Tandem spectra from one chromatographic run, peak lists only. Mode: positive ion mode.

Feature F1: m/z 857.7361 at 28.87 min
# faint (≤ 10 %)
97.101 111.117 189.091 191.107 203.107 205.122 217.122 219.138 245.153 313.143 325.143 327.159 367.192 415.358 429.374 578.523 591.441 600.503
# moderate (10–40 %)
151.075 175.075 177.091 443.388
# intense (> 40 %)
165.091 179.107 441.373

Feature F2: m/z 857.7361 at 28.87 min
# faint (≤ 10 %)
177.043 179.001 189.001 313.144 415.350 417.255 429.287 439.178 573.396 574.416 577.348 579.317 599.425 600.428 601.450 839.571
# moderate (10–40 %)
443.306 593.293
# intense (> 40 %)
441.271 591.321

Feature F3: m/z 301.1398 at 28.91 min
# faint (≤ 10 %)
96.065 107.910 111.095 113.151 137.006 179.107 185.204 193.178 200.996 206.144 218.151 246.244 252.980
# moderate (10–40 %)
83.040 107.044 109.130 119.020 147.014 149.104 161.101 168.908 191.065 197.173 199.078 203.180 217.215 219.139 241.286 245.089 255.277 272.030 284.134
# intense (> 40 %)
175.144 189.067 240.200 283.082

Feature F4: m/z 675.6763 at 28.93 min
# faint (≤ 10 %)
369.284 370.423 371.371 657.531
# intense (> 40 %)
305.179 306.207 307.205

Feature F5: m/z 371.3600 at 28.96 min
# moderate (10–40 %)
135.054 136.050 147.046 148.049 149.059 161.075 163.111 175.110 176.100 189.162 190.126 202.166 203.140 204.150 205.156 215.218 216.190 217.203 220.220 230.203 233.181 234.199 248.214 261.241 275.322 289.274 314.328
# intense (> 40 %)
162.107 243.185 244.199 245.211 258.230 259.218 260.241 274.268 288.258

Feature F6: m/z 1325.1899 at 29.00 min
# faint (≤ 10 %)
1207.875 1306.178
# moderate (10–40 %)
674.592 757.664 793.532 878.679 998.557 1032.166 1121.224 1195.285 1210.017 1221.331 1251.517 1264.957 1289.270 1294.500 1295.176 1296.536 1307.554
# intense (> 40 %)
673.706 1041.681 1192.826 1271.015 1279.885

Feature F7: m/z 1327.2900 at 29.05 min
# faint (≤ 10 %)
328.097 683.535 725.426 784.596 1103.156 1267.036 1270.870 1281.199 1282.216
# moderate (10–40 %)
343.781 367.267 482.190 520.501 748.589 906.372 1012.896 1018.298 1224.719 1227.095 1259.885 1270.187 1285.714 1298.104 1315.119
# intense (> 40 %)
1204.369 1309.124

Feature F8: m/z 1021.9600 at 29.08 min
# faint (≤ 10 %)
637.498 639.532 664.594 665.484 676.626 689.329 698.517 704.625 718.633 725.696 737.752 801.628 813.809 963.922
# moderate (10–40 %)
371.260 650.557 651.549 653.581 690.470 691.600 699.566 705.503 719.584 724.721 732.605 733.634 738.646 739.667 744.539 745.678 758.683 759.646 1003.801
# intense (> 40 %)
369.243 370.239 652.517

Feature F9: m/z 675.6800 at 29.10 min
# faint (≤ 10 %)
369.349 370.341 371.328 615.630 657.437 658.565
# moderate (10–40 %)
307.175
# intense (> 40 %)
305.148 306.120

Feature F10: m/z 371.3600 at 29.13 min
# moderate (10–40 %)
147.044 149.091 150.046 163.066 176.092 191.136 202.177 203.143 205.144 219.168 231.164 233.221 243.215 248.235 275.281 287.222
# intense (> 40 %)
135.053 136.039 148.070 161.040 162.067 190.192 204.146 216.126 230.127 234.206 235.280 244.177 245.209 258.183 259.196 260.219 261.327 274.226 288.269 289.242

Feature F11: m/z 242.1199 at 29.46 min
# faint (≤ 10 %)
74.073 84.043 98.048 109.045 126.117 128.067 130.124 136.163 140.009 142.122 150.161 153.162 154.042 156.120 164.852 167.121 168.104 169.922 176.162 179.040 184.185 195.172 196.182 199.005 207.203 212.267 214.080 215.133
# moderate (10–40 %)
169.060 183.034 200.120 206.187 223.109
# intense (> 40 %)
182.080 224.079 225.162

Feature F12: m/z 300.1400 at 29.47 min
# faint (≤ 10 %)
96.118 188.078 224.113 243.228 245.142 272.218
# moderate (10–40 %)
97.023 113.132 157.032 197.175 210.004 211.221 212.139 232.986 236.944 239.247 241.047 254.250
# intense (> 40 %)
240.135 264.133 282.221 283.228

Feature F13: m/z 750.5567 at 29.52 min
# moderate (10–40 %)
175.109 225.113 345.049 371.324 382.279 419.961 431.283 463.164 530.046 545.204 589.742 607.336 614.208 614.973 626.680 630.772 644.583 662.598 663.598 675.419 676.353 686.616 689.694 691.452 705.439 706.489 715.436 718.472 720.688 723.639 731.699
# intense (> 40 %)
665.216 690.619 692.375 732.521 733.374

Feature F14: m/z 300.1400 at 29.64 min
# faint (≤ 10 %)
166.109 269.022 272.305
# moderate (10–40 %)
100.103 106.025 107.028 112.038 149.113 156.049 204.203 212.107 226.246 237.121 240.239 240.940 245.001 265.181
# intense (> 40 %)
151.950 228.056 244.081 256.203 258.088 282.073 283.234

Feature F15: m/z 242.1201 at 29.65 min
# faint (≤ 10 %)
98.097 105.965 114.147 125.042 137.064 138.126 148.926 153.053 164.177 185.112 186.235 194.211 195.130 199.222 204.943 206.251 213.175 214.244 223.029
# moderate (10–40 %)
169.177 183.086 184.022 200.060 225.204
# intense (> 40 %)
181.944 224.186

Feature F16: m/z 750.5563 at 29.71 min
# moderate (10–40 %)
297.288 357.366 382.232 405.336 407.186 413.268 446.427 472.250 489.321 492.294 494.320 504.242 529.099 579.333 579.955 614.163 615.278 618.409 626.542 629.222 636.307 643.589 663.450 665.750 676.737 689.765 690.550 691.273 704.201 705.547 715.332
# intense (> 40 %)
665.110 692.638 731.707 732.608 733.396

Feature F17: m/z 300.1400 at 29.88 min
# faint (≤ 10 %)
149.067 183.179 186.042 194.052 226.095
# moderate (10–40 %)
83.038 137.054 167.968 200.040 222.229 224.092 241.972 244.947 254.169 264.328 272.302
# intense (> 40 %)
187.029 211.887 240.246 283.110

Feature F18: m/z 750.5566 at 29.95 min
# faint (≤ 10 %)
195.071 324.169 415.240 486.191 547.630 599.365 618.439 620.415 629.523 661.523 664.703 672.479 674.593 696.592 704.378 711.836 713.963
# moderate (10–40 %)
476.787 576.302 602.212 606.351 614.136 616.374 626.484 662.555 663.447 665.473 689.545 690.724 693.188 715.144 716.395 731.920 733.708
# intense (> 40 %)
692.411 732.769

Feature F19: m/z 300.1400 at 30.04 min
# faint (≤ 10 %)
116.015 122.035 124.165 196.984 201.963 244.227 245.222 257.162 272.104
# moderate (10–40 %)
114.126 139.176 139.936 160.115 175.059 210.199 231.148 241.202 242.067 245.901 252.016 254.294 265.141
# intense (> 40 %)
239.897 282.171 283.148

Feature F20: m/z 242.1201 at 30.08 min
# faint (≤ 10 %)
106.035 128.034 134.968 136.965 138.116 140.099 141.026 147.088 153.083 155.123 156.998 165.020 167.021 170.921 185.039 195.000 198.140 199.058 200.997 201.860 207.192 210.230
# moderate (10–40 %)
98.048 169.129 180.194 183.100 184.109 196.212 200.125
# intense (> 40 %)
181.892 224.168 225.154

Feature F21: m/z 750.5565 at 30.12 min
# faint (≤ 10 %)
281.252 339.222 390.230 490.406 492.313 505.298 527.563 530.075 578.620 607.487 630.443 636.368 663.400 669.938 714.063
# moderate (10–40 %)
321.120 371.187 412.149 590.582 613.955 614.914 620.248 626.573 662.719 664.703 665.404 690.096 690.742 692.389 693.344 703.772 704.536 714.880 715.576
# intense (> 40 %)
732.423 733.547

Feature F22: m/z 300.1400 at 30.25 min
# faint (≤ 10 %)
82.969 101.102 137.067 176.989 181.011 189.014 219.193 254.226 266.142
# moderate (10–40 %)
80.928 114.103 136.047 168.043 170.175 182.147 237.941 259.271 264.239 265.052 282.318
# intense (> 40 %)
283.219

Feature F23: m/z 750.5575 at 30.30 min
# faint (≤ 10 %)
440.980 519.495 537.325 596.165 620.296 633.330 677.643 693.307 697.559 716.307
# moderate (10–40 %)
379.203 416.065 447.333 459.342 479.135 506.522 518.534 576.480 605.454 614.284 615.152 619.066 626.504 636.070 664.508 665.369 689.963 690.812 704.646 706.380 714.888 715.613 733.468
# intense (> 40 %)
663.270 692.272 732.395

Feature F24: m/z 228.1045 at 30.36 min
# faint (≤ 10 %)
83.102 84.024 95.128 97.045 99.024 114.969 123.144 133.958 137.970 140.041 150.159 151.186 153.967 155.960 163.971 166.189 171.029 184.154 196.190 197.999 209.165 226.038
# moderate (10–40 %)
141.999 164.950 169.085 175.175 182.107 183.139 186.111 193.166
# intense (> 40 %)
167.950 170.077 186.996 192.185 210.073 211.005

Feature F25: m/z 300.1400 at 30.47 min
# faint (≤ 10 %)
264.193
# moderate (10–40 %)
96.072 127.008 132.969 145.139 151.881 156.117 167.118 218.152 241.106 257.113 280.352 283.273
# intense (> 40 %)
135.063 136.966 186.925 239.029 239.991 242.238 245.161 258.110 265.101

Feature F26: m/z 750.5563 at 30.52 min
# moderate (10–40 %)
346.210 381.183 392.297 462.234 471.457 477.227 518.300 529.117 530.212 558.507 606.585 607.344 614.522 615.261 620.528 626.698 633.634 637.504 648.302 659.587 663.514 665.950 672.613 676.448 687.280 689.648 691.301 694.557 715.586 730.826
# intense (> 40 %)
665.099 690.381 692.434 731.612 732.673 733.557

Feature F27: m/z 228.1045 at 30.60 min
# faint (≤ 10 %)
58.063 83.867 95.069 101.008 112.074 124.101 134.010 135.108 144.151 151.038 151.830 154.159 156.136 164.988 165.929 166.820 179.000 183.054 200.109 208.107 209.161 211.873 212.967
# moderate (10–40 %)
123.121 155.123 169.124 182.112 184.979 185.993 187.055 193.081
# intense (> 40 %)
168.036 170.141 192.163 210.167 211.108

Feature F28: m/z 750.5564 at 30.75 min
# moderate (10–40 %)
311.160 364.218 416.209 443.221 478.243 493.484 518.287 557.316 562.447 572.652 576.370 591.308 615.266 619.338 626.439 648.474 662.470 663.437 665.685 676.319 693.324 714.186 716.526 720.505 721.521 729.136 740.944
# intense (> 40 %)
614.422 664.862 690.391 691.320 692.275 715.505 731.771 732.464 733.554

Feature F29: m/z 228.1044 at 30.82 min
# faint (≤ 10 %)
98.109 101.101 108.114 112.137 113.086 119.139 123.064 125.168 127.126 128.090 129.127 144.083 150.125 154.041 156.087 158.145 164.188 165.067 166.187 167.131 172.140 175.171 182.816 195.967 212.015
# moderate (10–40 %)
100.135 169.174 181.957 185.975 187.030 193.176
# intense (> 40 %)
168.128 170.058 192.210 210.046 211.199

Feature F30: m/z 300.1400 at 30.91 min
# faint (≤ 10 %)
99.953 113.925 140.077 254.261
# moderate (10–40 %)
96.922 137.032 152.005 154.819 172.134 193.021 241.116 242.079 242.930 272.120
# intense (> 40 %)
167.971 239.852 282.103 283.227

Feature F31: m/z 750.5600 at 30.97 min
# moderate (10–40 %)
313.169 345.236 371.288 385.153 493.546 532.271 535.424 545.434 564.407 574.419 578.507 590.366 603.543 614.478 615.361 618.396 619.626 620.427 625.406 626.677 637.334 650.907 663.530 684.383 691.545 693.420 704.567 714.783 715.597 723.702 731.907
# intense (> 40 %)
665.348 690.414 692.418 732.612 733.561

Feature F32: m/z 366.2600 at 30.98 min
# moderate (10–40 %)
90.870 139.144 196.206 198.041 243.875 281.966 306.176 348.322
# intense (> 40 %)
320.292 348.219 349.347

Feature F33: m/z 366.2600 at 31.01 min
# faint (≤ 10 %)
96.917 122.881 178.908 202.761 208.022 218.097 231.112 233.065 248.113 252.228 253.189 263.164 264.128 265.021 286.176 292.151 293.064 303.132 305.370 322.072 322.999 330.086 338.305
# moderate (10–40 %)
165.185 193.134 250.974 278.036 279.089 306.250 307.184 308.176 309.221 324.246 331.299
# intense (> 40 %)
348.188 349.176

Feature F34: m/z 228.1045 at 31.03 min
# faint (≤ 10 %)
108.920 126.125 127.989 133.012 133.864 139.001 142.862 145.983 152.064 152.994 153.970 164.074 165.014 180.116 184.043 185.152 188.042 191.204 225.942
# moderate (10–40 %)
112.125 134.995 144.079 169.070 171.149 182.208 186.117 193.112
# intense (> 40 %)
167.888 170.074 186.977 192.053 210.147 211.178

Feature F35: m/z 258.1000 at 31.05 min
# faint (≤ 10 %)
86.064 96.976 98.082 114.029 115.023 122.962 125.013 129.999 131.116 135.109 138.089 155.967 168.034 178.009 179.088 181.126 181.953 184.214 185.118 191.143 209.860 212.225 214.064 216.064 216.952 239.103 242.095
# moderate (10–40 %)
197.928 199.164 200.099 213.090 218.023 221.909 223.122
# intense (> 40 %)
240.040 241.071

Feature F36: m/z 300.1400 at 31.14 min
# faint (≤ 10 %)
81.048 95.079 97.997 110.016 123.991 168.084 170.193 185.047 194.161 210.030 215.967 237.120
# moderate (10–40 %)
112.979 171.207 182.113 208.170 240.228 241.214 245.012 258.966 284.164
# intense (> 40 %)
282.079 283.126

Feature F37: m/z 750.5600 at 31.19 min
# faint (≤ 10 %)
185.804 239.982 321.201 426.956 466.167 529.297 619.356 635.918 662.554 668.002 668.704 704.213 706.393 708.186
# moderate (10–40 %)
408.477 451.013 474.931 504.177 576.145 620.334 663.416 665.556 673.414 687.153 691.485 692.378 693.407 705.533 714.353 715.500 731.819 740.979
# intense (> 40 %)
614.192 690.577 732.561 733.505

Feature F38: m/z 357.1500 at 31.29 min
# faint (≤ 10 %)
97.135 112.955 115.008 121.040 122.918 137.003 171.188 183.093 195.175 205.143 211.132 225.183 237.181 241.232 253.134 267.184 271.159 279.147 292.233 296.242 298.231 299.203 313.055 321.253 323.281 325.216 340.223
# moderate (10–40 %)
197.097 209.118 265.307 269.175 283.176 297.199 311.216 339.227
# intense (> 40 %)
357.148

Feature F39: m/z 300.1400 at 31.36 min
# faint (≤ 10 %)
98.030 99.029 122.157 136.161 137.046 147.012 151.142 196.093 198.151 213.124 217.056 226.999
# moderate (10–40 %)
82.912 141.994 201.077 208.231 239.962 240.943 245.154 254.106 258.171 264.039 265.166
# intense (> 40 %)
114.008 282.159 283.081

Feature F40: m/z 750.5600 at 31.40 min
# moderate (10–40 %)
307.334 385.372 387.212 411.418 447.376 474.498 477.696 532.403 556.286 617.463 626.638 634.737 636.256 646.440 656.557 664.793 665.563 669.295 676.444 689.612 691.518 693.360 704.560 705.478 712.085 714.222 715.147 715.763 731.929 733.590
# intense (> 40 %)
613.894 615.033 663.453 690.640 692.471 732.552

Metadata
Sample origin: Homo sapiens
Acquired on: LTQ Velos ETD
Preparation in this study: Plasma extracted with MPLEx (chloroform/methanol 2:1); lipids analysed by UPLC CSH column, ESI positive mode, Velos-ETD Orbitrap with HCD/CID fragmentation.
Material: blood plasma
Clinical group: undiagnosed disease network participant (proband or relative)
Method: LC-MS/MS lipidomics, positive mode
Project: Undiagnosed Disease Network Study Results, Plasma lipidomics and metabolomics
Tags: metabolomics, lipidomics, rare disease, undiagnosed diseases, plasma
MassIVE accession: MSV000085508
